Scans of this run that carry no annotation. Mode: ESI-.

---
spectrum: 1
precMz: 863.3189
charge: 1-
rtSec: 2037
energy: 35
peaks:
- [431.0875, 70]
- [455.1167, 59]
- [529.6857, 37]
- [535.0007, 35]
- [545.3117, 43]
- [613.3755, 49]
- [657.0032, 32]
- [784.9141, 64]
- [819.2833, 100]
- [845.4300, 84]

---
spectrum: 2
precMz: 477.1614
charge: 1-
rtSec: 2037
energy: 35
peaks:
- [153.1845, 9]
- [256.8455, 12]
- [293.1651, 6]
- [387.3700, 10]
- [400.3647, 6]
- [426.2800, 8]
- [431.6977, 46]
- [432.4520, 100]
- [434.3339, 16]
- [460.1909, 30]

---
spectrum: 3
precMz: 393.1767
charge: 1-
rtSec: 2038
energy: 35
peaks:
- [267.1759, 100]
- [297.1749, 14]
- [300.1310, 54]
- [313.1501, 39]
- [331.3302, 24]
- [345.1297, 57]
- [347.2240, 68]
- [348.1613, 47]
- [349.3601, 14]
- [375.2762, 36]

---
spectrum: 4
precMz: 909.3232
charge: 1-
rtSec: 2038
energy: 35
peaks:
- [303.0959, 22]
- [477.0584, 26]
- [484.1429, 31]
- [608.9955, 20]
- [774.9333, 42]
- [777.0809, 44]
- [832.8294, 18]
- [863.7330, 87]
- [873.2359, 24]
- [891.2532, 100]

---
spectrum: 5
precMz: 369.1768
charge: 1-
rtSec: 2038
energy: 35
peaks:
- [189.1089, 73]
- [207.1602, 30]
- [293.0994, 38]
- [295.2661, 31]
- [306.9319, 41]
- [310.9984, 48]
- [323.2180, 28]
- [325.2898, 80]
- [350.3372, 31]
- [351.2790, 100]

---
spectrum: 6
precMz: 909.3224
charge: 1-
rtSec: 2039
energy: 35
peaks:
- [345.1138, 32]
- [569.2292, 21]
- [607.4584, 18]
- [609.2883, 28]
- [763.5651, 25]
- [771.1398, 19]
- [776.5482, 61]
- [777.4038, 55]
- [801.2996, 24]
- [891.3447, 100]

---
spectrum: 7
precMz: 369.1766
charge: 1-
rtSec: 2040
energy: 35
peaks:
- [159.1472, 55]
- [204.9989, 19]
- [237.1683, 43]
- [268.9993, 30]
- [279.0397, 35]
- [281.0373, 57]
- [323.2228, 93]
- [325.2560, 21]
- [341.3798, 60]
- [351.2841, 100]

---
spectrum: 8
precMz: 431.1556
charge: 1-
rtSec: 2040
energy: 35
peaks:
- [130.9602, 29]
- [148.9309, 92]
- [149.9697, 34]
- [151.0239, 13]
- [179.0765, 10]
- [190.9857, 27]
- [192.0564, 16]
- [299.1248, 49]
- [300.1138, 100]
- [301.1524, 54]

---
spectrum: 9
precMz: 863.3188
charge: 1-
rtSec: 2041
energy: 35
peaks:
- [376.0563, 47]
- [545.3077, 53]
- [610.4334, 51]
- [617.0701, 53]
- [688.3711, 67]
- [716.3582, 100]
- [820.4091, 49]
- [822.1727, 51]
- [833.9651, 56]
- [842.9984, 84]

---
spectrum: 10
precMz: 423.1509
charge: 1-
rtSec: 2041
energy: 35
peaks:
- [156.9703, 17]
- [161.0195, 16]
- [174.9846, 44]
- [247.1341, 42]
- [251.0896, 17]
- [363.1714, 92]
- [376.1138, 15]
- [378.1328, 14]
- [404.3966, 20]
- [405.2521, 100]

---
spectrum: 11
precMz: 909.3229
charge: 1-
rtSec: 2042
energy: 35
peaks:
- [345.0885, 21]
- [477.0356, 66]
- [483.8549, 20]
- [648.6152, 24]
- [661.2610, 18]
- [699.3718, 33]
- [776.0361, 28]
- [777.0334, 100]
- [821.2587, 29]
- [889.0568, 42]

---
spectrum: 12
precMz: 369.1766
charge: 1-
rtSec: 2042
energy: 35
peaks:
- [276.9424, 21]
- [281.0664, 100]
- [291.1827, 25]
- [307.1357, 12]
- [309.2005, 16]
- [323.2683, 59]
- [325.0545, 35]
- [326.1295, 25]
- [341.4212, 26]
- [351.1502, 14]

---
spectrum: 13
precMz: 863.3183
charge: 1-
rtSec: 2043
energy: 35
peaks:
- [387.0047, 52]
- [432.1780, 97]
- [441.9803, 51]
- [484.3884, 62]
- [674.2673, 61]
- [687.2014, 54]
- [770.4357, 69]
- [777.1246, 77]
- [820.4516, 100]
- [846.2307, 45]

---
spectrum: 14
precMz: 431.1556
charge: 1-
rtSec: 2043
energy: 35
peaks:
- [131.0112, 27]
- [132.0326, 13]
- [148.9239, 99]
- [149.9995, 28]
- [151.0578, 18]
- [191.0464, 33]
- [192.0366, 21]
- [299.1442, 39]
- [300.1246, 100]
- [301.2354, 66]

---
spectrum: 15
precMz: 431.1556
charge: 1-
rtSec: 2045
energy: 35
peaks:
- [131.0396, 21]
- [148.9221, 63]
- [150.0291, 26]
- [150.9551, 8]
- [160.8632, 9]
- [190.9967, 23]
- [192.0309, 12]
- [299.1053, 32]
- [300.1141, 100]
- [301.1232, 34]

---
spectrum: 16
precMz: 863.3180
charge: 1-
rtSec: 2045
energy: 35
peaks:
- [431.0691, 29]
- [687.9378, 47]
- [700.3024, 27]
- [748.3679, 36]
- [778.1582, 53]
- [798.6324, 100]
- [817.3337, 31]
- [828.5643, 27]
- [834.3680, 27]
- [846.2684, 45]

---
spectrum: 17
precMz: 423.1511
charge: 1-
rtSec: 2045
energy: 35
peaks:
- [160.9492, 14]
- [174.9715, 37]
- [247.1711, 32]
- [291.1490, 19]
- [361.2595, 14]
- [363.1693, 58]
- [376.1656, 15]
- [378.1946, 15]
- [381.2003, 13]
- [405.1768, 100]

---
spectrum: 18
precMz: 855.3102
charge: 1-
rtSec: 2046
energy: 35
peaks:
- [423.3526, 100]
- [431.3354, 5]
- [531.1103, 8]
- [581.5170, 5]
- [675.2686, 11]
- [679.4249, 6]
- [693.5093, 5]
- [805.2883, 9]
- [810.9996, 18]
- [839.9209, 24]

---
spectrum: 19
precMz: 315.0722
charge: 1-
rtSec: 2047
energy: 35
peaks:
- [109.0577, 3]
- [135.0212, 3]
- [152.9557, 100]
- [167.9628, 2]

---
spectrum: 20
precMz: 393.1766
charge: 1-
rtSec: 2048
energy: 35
peaks:
- [245.2079, 6]
- [249.0358, 18]
- [267.1560, 100]
- [290.9599, 6]
- [313.1610, 6]
- [347.1165, 39]
- [349.0514, 77]
- [349.9752, 8]
- [363.2755, 12]
- [375.0816, 58]

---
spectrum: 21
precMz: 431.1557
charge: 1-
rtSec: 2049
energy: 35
peaks:
- [124.9865, 7]
- [130.9899, 31]
- [142.9592, 9]
- [148.9840, 92]
- [161.0683, 6]
- [178.9964, 9]
- [191.0758, 29]
- [250.9730, 9]
- [299.1350, 100]
- [412.9016, 4]

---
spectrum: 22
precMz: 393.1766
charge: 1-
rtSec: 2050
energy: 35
peaks:
- [113.1544, 6]
- [249.1666, 18]
- [267.2087, 100]
- [283.2471, 5]
- [300.0180, 6]
- [331.2432, 8]
- [345.1493, 4]
- [347.2661, 44]
- [349.3061, 7]
- [375.3341, 21]

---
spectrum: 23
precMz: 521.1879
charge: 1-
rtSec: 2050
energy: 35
peaks:
- [173.0126, 18]
- [174.9546, 19]
- [337.1718, 17]
- [355.1429, 16]
- [403.1405, 26]
- [405.3085, 15]
- [461.2145, 42]
- [477.0864, 22]
- [485.2566, 20]
- [503.2123, 100]

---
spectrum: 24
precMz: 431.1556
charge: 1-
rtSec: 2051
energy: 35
peaks:
- [125.0506, 5]
- [130.9468, 27]
- [143.0262, 9]
- [148.9633, 88]
- [160.9553, 9]
- [178.9108, 14]
- [191.0199, 35]
- [250.8797, 12]
- [299.1372, 100]
- [413.3188, 15]

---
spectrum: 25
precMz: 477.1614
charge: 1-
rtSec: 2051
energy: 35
peaks:
- [233.0462, 18]
- [315.0629, 35]
- [345.1893, 43]
- [347.1233, 14]
- [386.6723, 18]
- [391.0845, 17]
- [415.3925, 18]
- [431.3255, 49]
- [433.2255, 31]
- [459.2151, 100]

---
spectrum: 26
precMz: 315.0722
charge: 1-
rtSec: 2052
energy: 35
peaks:
- [108.9788, 3]
- [134.9885, 3]
- [152.9527, 100]

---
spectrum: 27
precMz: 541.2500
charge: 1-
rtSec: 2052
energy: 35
peaks:
- [325.1807, 2]
- [365.4081, 2]
- [379.1890, 9]
- [479.1875, 8]
- [489.2305, 6]
- [495.2988, 100]
- [497.1398, 10]
- [506.8528, 2]
- [523.1684, 13]

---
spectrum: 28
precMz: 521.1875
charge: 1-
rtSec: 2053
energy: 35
peaks:
- [173.0516, 14]
- [174.9321, 14]
- [193.0003, 12]
- [337.1316, 16]
- [355.1382, 14]
- [403.2875, 24]
- [405.1715, 16]
- [461.2872, 71]
- [485.2657, 22]
- [503.1807, 100]

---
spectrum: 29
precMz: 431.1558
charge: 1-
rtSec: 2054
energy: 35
peaks:
- [130.9777, 26]
- [143.0096, 10]
- [148.9968, 66]
- [160.8342, 7]
- [179.0857, 11]
- [191.0478, 30]
- [251.0425, 7]
- [299.1212, 100]
- [412.2166, 22]
- [413.2833, 17]

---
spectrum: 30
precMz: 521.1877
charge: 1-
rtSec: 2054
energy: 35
peaks:
- [173.0334, 21]
- [175.0633, 17]
- [337.0328, 14]
- [355.0028, 12]
- [403.3101, 12]
- [411.3232, 16]
- [461.2507, 51]
- [477.1024, 29]
- [485.2683, 13]
- [503.3450, 100]

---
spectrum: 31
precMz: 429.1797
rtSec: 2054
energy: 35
peaks:
- [223.1106, 16]
- [224.7959, 7]
- [246.1406, 7]
- [257.1111, 11]
- [267.1954, 100]
- [346.8625, 8]
- [356.9310, 8]
- [383.1878, 18]
- [385.1534, 29]
- [411.2176, 94]

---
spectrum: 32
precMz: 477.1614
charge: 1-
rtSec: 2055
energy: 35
peaks:
- [257.1489, 38]
- [275.0746, 36]
- [293.1635, 50]
- [315.3415, 27]
- [345.1789, 75]
- [347.0662, 28]
- [357.2245, 32]
- [431.3500, 84]
- [433.2500, 36]
- [459.2201, 100]

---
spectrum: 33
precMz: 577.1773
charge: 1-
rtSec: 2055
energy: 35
peaks:
- [269.1429, 14]
- [383.1815, 25]
- [401.2136, 37]
- [445.1307, 4]
- [515.2096, 10]
- [517.2076, 20]
- [531.1838, 4]
- [533.2581, 6]
- [541.2414, 12]
- [559.1932, 100]

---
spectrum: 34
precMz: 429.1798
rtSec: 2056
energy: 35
peaks:
- [255.1512, 6]
- [267.0141, 58]
- [325.1884, 4]
- [339.0957, 6]
- [367.4124, 5]
- [369.3410, 6]
- [383.2178, 9]
- [385.2647, 23]
- [411.3023, 100]
- [412.2687, 6]

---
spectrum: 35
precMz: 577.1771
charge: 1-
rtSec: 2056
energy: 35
peaks:
- [269.0374, 14]
- [383.1609, 22]
- [401.1809, 45]
- [445.1537, 5]
- [459.2515, 3]
- [515.0929, 10]
- [517.2141, 19]
- [533.0245, 9]
- [541.0291, 12]
- [559.2393, 100]

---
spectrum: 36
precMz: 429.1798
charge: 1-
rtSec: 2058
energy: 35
peaks:
- [136.9384, 5]
- [222.8711, 9]
- [257.1765, 5]
- [267.1625, 33]
- [339.0862, 7]
- [351.1653, 4]
- [369.1211, 3]
- [383.0698, 6]
- [385.2398, 11]
- [411.2574, 100]

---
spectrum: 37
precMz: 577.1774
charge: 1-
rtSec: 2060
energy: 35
peaks:
- [269.1337, 18]
- [383.1779, 22]
- [401.2017, 41]
- [445.1492, 5]
- [459.3363, 4]
- [515.2316, 9]
- [517.1245, 24]
- [533.2719, 9]
- [541.1953, 9]
- [559.1992, 100]

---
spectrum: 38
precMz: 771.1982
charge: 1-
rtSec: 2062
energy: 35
peaks:
- [609.1226, 100]

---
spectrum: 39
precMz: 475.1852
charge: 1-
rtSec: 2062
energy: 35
peaks:
- [148.9865, 14]
- [293.1730, 17]
- [299.2480, 29]
- [343.2673, 58]
- [413.1330, 12]
- [415.1559, 18]
- [431.2740, 26]
- [433.3990, 16]
- [444.2535, 12]
- [457.2724, 100]

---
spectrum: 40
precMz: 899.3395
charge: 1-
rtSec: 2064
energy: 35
peaks:
- [266.9075, 3]
- [345.1709, 4]
- [405.2360, 100]
- [448.8459, 42]
- [481.2212, 6]
- [511.1509, 2]
- [700.9069, 2]
- [855.0067, 4]
- [863.2340, 3]
- [881.4201, 6]

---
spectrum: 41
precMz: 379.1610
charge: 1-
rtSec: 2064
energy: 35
peaks:
- [125.0355, 3]
- [142.9650, 3]
- [148.9597, 2]
- [160.9671, 39]
- [216.0485, 2]
- [217.1085, 9]
- [233.1789, 3]
- [247.0888, 100]
- [293.0515, 4]
- [361.2912, 7]

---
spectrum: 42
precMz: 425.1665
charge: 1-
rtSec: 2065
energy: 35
peaks:
- [263.2191, 35]
- [293.2747, 100]
- [309.2338, 14]
- [319.0114, 27]
- [344.9656, 28]
- [349.2379, 19]
- [381.3747, 23]
- [393.1532, 15]
- [406.4056, 30]
- [407.2710, 41]

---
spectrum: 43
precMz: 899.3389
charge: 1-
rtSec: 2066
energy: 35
peaks:
- [345.1150, 11]
- [363.2216, 3]
- [405.1748, 100]
- [448.8970, 35]
- [481.1446, 3]
- [709.6373, 2]

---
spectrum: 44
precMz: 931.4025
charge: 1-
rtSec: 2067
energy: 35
peaks:
- [739.0194, 45]
- [845.4131, 100]
- [888.7541, 37]

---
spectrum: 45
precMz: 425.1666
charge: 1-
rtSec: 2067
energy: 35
peaks:
- [158.8795, 53]
- [262.1747, 100]
- [263.1541, 62]
- [282.8951, 25]
- [289.0469, 50]
- [293.1859, 69]
- [335.2585, 24]
- [345.1203, 26]
- [379.2381, 58]
- [380.8163, 32]

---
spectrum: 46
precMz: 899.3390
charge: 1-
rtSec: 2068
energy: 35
peaks:
- [345.0555, 13]
- [363.0891, 3]
- [373.3114, 4]
- [405.1838, 100]
- [448.2961, 4]
- [448.9587, 52]
- [481.3121, 3]
- [692.9816, 2]
- [737.5529, 2]

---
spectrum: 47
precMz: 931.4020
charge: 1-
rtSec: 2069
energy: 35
peaks:
- [827.5671, 67]
- [845.2129, 50]
- [887.7664, 100]

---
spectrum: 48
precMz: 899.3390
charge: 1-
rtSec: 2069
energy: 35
peaks:
- [345.0751, 20]
- [346.2660, 18]
- [405.1879, 100]
- [406.1778, 92]
- [449.0127, 11]
- [450.0077, 42]
- [531.5432, 10]
- [580.2770, 9]
- [784.1340, 13]
- [856.3211, 12]

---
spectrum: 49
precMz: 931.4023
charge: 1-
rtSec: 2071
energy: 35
peaks:
- [497.6497, 90]
- [679.7658, 38]
- [845.4774, 100]
- [887.6533, 45]

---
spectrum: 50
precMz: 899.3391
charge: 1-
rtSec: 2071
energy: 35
peaks:
- [345.1995, 15]
- [346.2037, 26]
- [405.0740, 100]
- [406.0474, 40]
- [417.2326, 16]
- [448.8578, 47]
- [449.9722, 72]
- [837.8351, 19]
- [863.3266, 15]
- [882.3558, 29]

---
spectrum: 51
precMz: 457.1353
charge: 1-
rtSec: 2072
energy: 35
peaks:
- [162.9357, 100]
- [204.9606, 11]
- [325.2502, 4]
- [439.1955, 6]

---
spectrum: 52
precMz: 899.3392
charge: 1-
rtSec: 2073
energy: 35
peaks:
- [345.1412, 12]
- [346.2820, 5]
- [405.2277, 100]
- [406.2083, 72]
- [448.9653, 34]
- [449.9769, 38]
- [568.3036, 5]
- [734.0308, 4]
- [810.1248, 5]
- [827.2435, 10]

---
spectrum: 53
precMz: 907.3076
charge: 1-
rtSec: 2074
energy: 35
peaks:
- [530.1711, 36]
- [666.3502, 23]
- [704.2641, 32]
- [731.1623, 46]
- [745.5062, 28]
- [829.4642, 31]
- [847.6463, 60]
- [889.3300, 100]

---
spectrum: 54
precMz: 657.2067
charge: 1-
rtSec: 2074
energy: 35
peaks:
- [405.1274, 73]
- [449.0903, 33]
- [451.2736, 29]
- [457.2302, 39]
- [477.1683, 36]
- [481.3203, 72]
- [495.2985, 27]
- [568.5009, 29]
- [597.1714, 30]
- [639.1279, 100]

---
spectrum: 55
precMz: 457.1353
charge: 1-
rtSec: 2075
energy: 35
peaks:
- [162.9721, 100]
- [204.9608, 11]
- [325.1371, 5]
- [439.0899, 6]

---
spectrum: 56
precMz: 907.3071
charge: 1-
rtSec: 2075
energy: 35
peaks:
- [491.2205, 10]
- [521.5999, 31]
- [685.0690, 100]
- [821.4866, 40]
- [845.5916, 42]
- [889.4276, 98]

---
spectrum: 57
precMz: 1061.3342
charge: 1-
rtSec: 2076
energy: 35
peaks:
- [441.1254, 54]
- [635.1474, 24]
- [707.4904, 30]
- [853.2449, 100]
- [935.2875, 21]

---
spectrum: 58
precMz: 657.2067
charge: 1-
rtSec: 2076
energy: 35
peaks:
- [405.1780, 45]
- [495.1135, 24]
- [533.2681, 17]
- [567.1382, 19]
- [569.3333, 17]
- [571.4039, 26]
- [597.0806, 47]
- [613.1517, 17]
- [637.2676, 25]
- [639.3983, 100]

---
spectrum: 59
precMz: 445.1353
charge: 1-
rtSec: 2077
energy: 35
peaks:
- [128.9961, 5]
- [156.8875, 17]
- [160.9870, 26]
- [175.0821, 44]
- [269.1964, 53]
- [327.1618, 5]
- [383.2428, 37]
- [385.1604, 91]
- [409.1878, 27]
- [427.0893, 100]

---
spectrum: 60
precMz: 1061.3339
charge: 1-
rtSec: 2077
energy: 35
peaks:
- [407.1285, 64]
- [577.3223, 53]
- [750.3617, 100]
- [767.1979, 95]
- [977.5337, 59]
- [1017.2969, 95]
- [1042.3951, 80]

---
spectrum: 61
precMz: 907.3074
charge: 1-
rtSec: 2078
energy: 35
peaks:
- [571.0673, 84]
- [625.4418, 35]
- [777.2822, 100]
- [791.5881, 43]
- [845.3985, 21]

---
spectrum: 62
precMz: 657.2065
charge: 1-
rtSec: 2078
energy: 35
peaks:
- [311.1000, 26]
- [315.0918, 29]
- [405.0859, 71]
- [448.9271, 29]
- [457.3837, 32]
- [481.2950, 100]
- [577.1934, 28]
- [613.0436, 61]
- [619.1299, 28]
- [639.2253, 68]

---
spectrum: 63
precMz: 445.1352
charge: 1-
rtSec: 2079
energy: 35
peaks:
- [157.0099, 19]
- [160.9243, 25]
- [174.9374, 33]
- [269.1887, 56]
- [327.0162, 7]
- [337.0106, 5]
- [383.1327, 29]
- [385.2453, 62]
- [409.0557, 8]
- [427.2699, 100]

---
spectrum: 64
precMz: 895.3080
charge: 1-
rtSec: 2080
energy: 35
peaks:
- [345.1974, 3]
- [405.1316, 19]
- [445.2380, 100]
- [448.8222, 7]

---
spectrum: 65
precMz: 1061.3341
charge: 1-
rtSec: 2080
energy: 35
peaks:
- [572.7642, 89]
- [731.5759, 100]

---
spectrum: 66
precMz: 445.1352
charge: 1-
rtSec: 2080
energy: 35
peaks:
- [160.8834, 37]
- [174.9835, 55]
- [269.1735, 74]
- [270.1956, 26]
- [383.2718, 29]
- [384.4423, 21]
- [385.2253, 81]
- [386.2492, 37]
- [427.1711, 100]
- [428.2383, 91]

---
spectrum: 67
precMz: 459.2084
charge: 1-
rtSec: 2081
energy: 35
peaks:
- [147.0542, 6]
- [163.0115, 100]
- [163.9876, 68]
- [164.9770, 18]
- [205.0835, 10]
- [206.0107, 10]
- [295.8780, 4]
- [326.0842, 9]
- [413.1364, 28]
- [441.2361, 5]

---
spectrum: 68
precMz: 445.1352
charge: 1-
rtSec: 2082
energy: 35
peaks:
- [157.0558, 9]
- [161.0478, 34]
- [175.0146, 37]
- [269.1411, 67]
- [327.1866, 7]
- [365.2937, 7]
- [383.3009, 20]
- [385.0926, 63]
- [409.3298, 9]
- [427.2297, 100]

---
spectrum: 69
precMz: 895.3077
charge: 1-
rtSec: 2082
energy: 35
peaks:
- [405.2252, 15]
- [445.2250, 100]
- [449.0255, 5]

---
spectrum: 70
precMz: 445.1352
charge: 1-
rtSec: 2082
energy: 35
peaks:
- [157.0080, 33]
- [160.9415, 53]
- [174.9949, 69]
- [269.0785, 93]
- [270.1723, 49]
- [384.1662, 29]
- [385.1736, 77]
- [386.1909, 65]
- [427.2277, 100]
- [428.2633, 100]

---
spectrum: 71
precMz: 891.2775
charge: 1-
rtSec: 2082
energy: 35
peaks:
- [445.2245, 100]

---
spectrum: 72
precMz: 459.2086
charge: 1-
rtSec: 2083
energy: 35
peaks:
- [149.0263, 11]
- [163.0280, 100]
- [164.0261, 49]
- [165.0822, 34]
- [191.0538, 8]
- [204.9680, 8]
- [206.1270, 7]
- [325.1592, 6]
- [327.0123, 8]
- [413.1691, 58]

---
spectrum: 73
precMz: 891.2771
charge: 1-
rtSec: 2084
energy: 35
peaks:
- [445.1188, 100]

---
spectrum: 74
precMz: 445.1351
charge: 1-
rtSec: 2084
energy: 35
peaks:
- [157.0260, 28]
- [160.9549, 50]
- [174.9482, 57]
- [269.0880, 54]
- [270.2102, 36]
- [384.2977, 37]
- [385.1294, 54]
- [386.0866, 55]
- [427.1584, 100]
- [428.2552, 96]

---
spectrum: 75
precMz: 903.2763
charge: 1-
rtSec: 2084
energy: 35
peaks:
- [285.1968, 3]
- [445.2826, 100]
- [741.2507, 3]
- [799.2157, 11]
- [817.3698, 4]
- [843.4766, 6]
- [859.5021, 4]

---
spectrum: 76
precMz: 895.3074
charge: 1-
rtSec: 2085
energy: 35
peaks:
- [345.1385, 2]
- [405.1415, 19]
- [445.1342, 100]
- [446.0235, 7]
- [447.1627, 5]
- [448.2982, 5]
- [449.1406, 4]

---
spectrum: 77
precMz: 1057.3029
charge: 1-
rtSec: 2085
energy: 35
peaks:
- [881.2267, 100]

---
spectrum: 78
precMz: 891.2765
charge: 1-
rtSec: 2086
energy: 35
peaks:
- [445.2900, 100]

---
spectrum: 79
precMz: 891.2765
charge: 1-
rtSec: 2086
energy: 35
peaks:
- [445.2220, 78]
- [446.2097, 100]
- [761.9055, 2]
- [777.7686, 3]
- [856.4077, 6]
- [874.0340, 4]

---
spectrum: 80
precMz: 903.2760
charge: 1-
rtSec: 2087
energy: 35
peaks:
- [423.0114, 15]
- [445.2275, 32]
- [544.9782, 15]
- [630.6362, 10]
- [660.8607, 11]
- [703.1804, 10]
- [727.4408, 14]
- [885.3344, 100]

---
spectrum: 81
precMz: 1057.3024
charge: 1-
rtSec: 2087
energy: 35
peaks:
- [581.2373, 25]
- [589.1612, 100]
- [762.4982, 82]

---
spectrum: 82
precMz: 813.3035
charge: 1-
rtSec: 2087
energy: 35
peaks:
- [445.2299, 100]
- [499.1535, 9]
- [554.0923, 6]
- [585.0443, 5]
- [615.0910, 8]
- [640.2433, 5]
- [649.2618, 6]
- [769.1854, 19]
- [777.6860, 8]
- [795.0980, 11]

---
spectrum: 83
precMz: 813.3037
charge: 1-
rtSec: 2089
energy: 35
peaks:
- [365.3281, 5]
- [445.1768, 100]
- [489.4097, 6]
- [525.2077, 7]
- [561.2036, 6]
- [675.1989, 13]
- [709.3764, 8]
- [735.0013, 11]
- [766.6596, 8]
- [795.3184, 8]

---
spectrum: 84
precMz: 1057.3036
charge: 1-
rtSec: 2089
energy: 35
peaks:
- [363.2973, 54]
- [583.2001, 34]
- [797.5554, 99]
- [907.3369, 65]
- [927.2299, 62]
- [941.4857, 100]
- [1038.4425, 60]

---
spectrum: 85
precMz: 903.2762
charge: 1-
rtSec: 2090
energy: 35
peaks:
- [284.7735, 100]
- [499.1111, 98]
- [558.1265, 52]
- [681.4225, 66]
- [755.3177, 52]
- [780.2404, 95]
- [855.1910, 57]

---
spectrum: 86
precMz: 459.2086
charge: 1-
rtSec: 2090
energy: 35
peaks:
- [163.0327, 100]
- [164.1522, 39]
- [165.1863, 11]
- [235.1544, 22]
- [259.2384, 10]
- [360.9409, 12]
- [387.3454, 23]
- [399.2440, 6]
- [415.0419, 32]
- [441.2436, 9]

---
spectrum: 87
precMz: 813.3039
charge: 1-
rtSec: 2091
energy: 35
peaks:
- [445.1740, 100]
- [446.4119, 14]
- [480.4622, 12]
- [528.8550, 17]
- [637.4130, 44]
- [651.2789, 12]
- [682.9119, 12]
- [697.4472, 15]
- [723.2450, 21]
- [769.4601, 11]

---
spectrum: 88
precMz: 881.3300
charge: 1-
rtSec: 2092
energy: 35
peaks:
- [365.1475, 2]
- [445.2021, 100]
- [615.1304, 3]
- [795.3068, 2]
- [834.9695, 8]
- [856.4069, 3]
- [862.6451, 4]
- [863.4379, 4]

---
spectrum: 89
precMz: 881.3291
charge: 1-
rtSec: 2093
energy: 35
peaks:
- [445.3052, 100]
- [574.5121, 5]
- [628.2122, 4]
- [699.5118, 7]
- [733.0806, 3]
- [751.7515, 3]
- [778.9183, 3]
- [837.3180, 5]
- [856.0809, 5]
- [863.0491, 6]

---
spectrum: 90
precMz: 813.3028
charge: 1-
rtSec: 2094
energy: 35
peaks:
- [330.3243, 30]
- [383.8257, 37]
- [390.9638, 93]
- [437.2620, 60]
- [516.3145, 29]
- [531.7319, 100]
- [646.2672, 26]
- [652.4883, 50]
- [707.2881, 28]
- [769.0421, 47]

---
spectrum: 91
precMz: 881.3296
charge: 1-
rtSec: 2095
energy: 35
peaks:
- [331.0825, 3]
- [383.3591, 6]
- [445.2416, 100]
- [446.1890, 3]
- [495.5440, 6]
- [567.1010, 3]
- [751.2531, 4]
- [837.2321, 8]
- [851.6260, 5]
- [862.9874, 6]

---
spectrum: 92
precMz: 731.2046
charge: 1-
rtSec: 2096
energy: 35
peaks:
- [338.9336, 18]
- [389.1941, 10]
- [445.2311, 100]
- [563.2863, 9]
- [567.2602, 13]
- [591.0273, 14]
- [617.1982, 22]
- [641.0338, 9]
- [687.3550, 18]
- [713.1423, 31]

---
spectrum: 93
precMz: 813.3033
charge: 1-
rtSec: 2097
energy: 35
peaks:
- [445.5037, 53]
- [631.3615, 77]
- [634.1174, 58]
- [638.1276, 100]
- [652.1247, 66]
- [660.1093, 66]
- [669.3244, 41]
- [679.3818, 44]
- [724.5840, 44]
- [751.3508, 54]

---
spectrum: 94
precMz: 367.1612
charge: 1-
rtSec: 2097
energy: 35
peaks:
- [161.0780, 10]
- [233.1296, 3]
- [235.1068, 100]

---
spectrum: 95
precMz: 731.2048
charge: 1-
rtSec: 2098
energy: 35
peaks:
- [263.1055, 50]
- [445.0893, 100]
- [489.5545, 47]
- [499.2555, 33]
- [522.0795, 63]
- [529.4795, 70]
- [551.1618, 77]
- [553.0123, 35]
- [607.2815, 43]
- [688.0481, 100]

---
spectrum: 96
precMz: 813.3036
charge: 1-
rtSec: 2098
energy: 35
peaks:
- [404.4375, 37]
- [445.4232, 23]
- [523.2649, 44]
- [542.9409, 100]
- [558.0903, 17]
- [638.4777, 55]
- [639.1198, 38]
- [652.4803, 38]
- [696.5449, 36]
- [770.4910, 41]

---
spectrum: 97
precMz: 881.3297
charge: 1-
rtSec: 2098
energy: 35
peaks:
- [350.3336, 8]
- [376.0232, 4]
- [445.2219, 100]
- [446.2612, 74]
- [599.3749, 7]
- [612.1498, 12]
- [662.2032, 19]
- [821.9839, 13]
- [861.8698, 15]
- [863.8358, 9]

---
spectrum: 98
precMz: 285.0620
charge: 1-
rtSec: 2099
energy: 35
peaks:
- [107.9424, 3]
- [108.9903, 7]
- [151.1207, 4]
- [152.0362, 26]
- [152.9902, 100]
- [162.9998, 3]
- [165.0520, 6]
- [225.1192, 3]

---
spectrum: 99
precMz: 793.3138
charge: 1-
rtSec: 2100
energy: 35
peaks:
- [349.8979, 4]
- [351.1351, 46]
- [441.1385, 100]
- [442.3710, 5]
- [499.2089, 3]
- [506.8287, 3]
- [617.2016, 4]
- [703.2130, 7]
- [731.6639, 6]
- [775.2341, 7]

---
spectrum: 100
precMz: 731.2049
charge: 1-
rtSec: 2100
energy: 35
peaks:
- [367.2334, 35]
- [397.3826, 23]
- [429.0377, 28]
- [445.2969, 37]
- [489.0726, 17]
- [561.0081, 61]
- [609.1368, 25]
- [641.4978, 16]
- [687.4736, 28]
- [712.8630, 100]

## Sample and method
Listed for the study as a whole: Petroselinum crispum, blank sample
MS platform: LTQ-FT (Thermo Fisher Scientific)
Sample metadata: organism: Petroselinum crispum; cultivar: Paramount; tissue: shoot
Data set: LC-MS analysis of parsley
Repository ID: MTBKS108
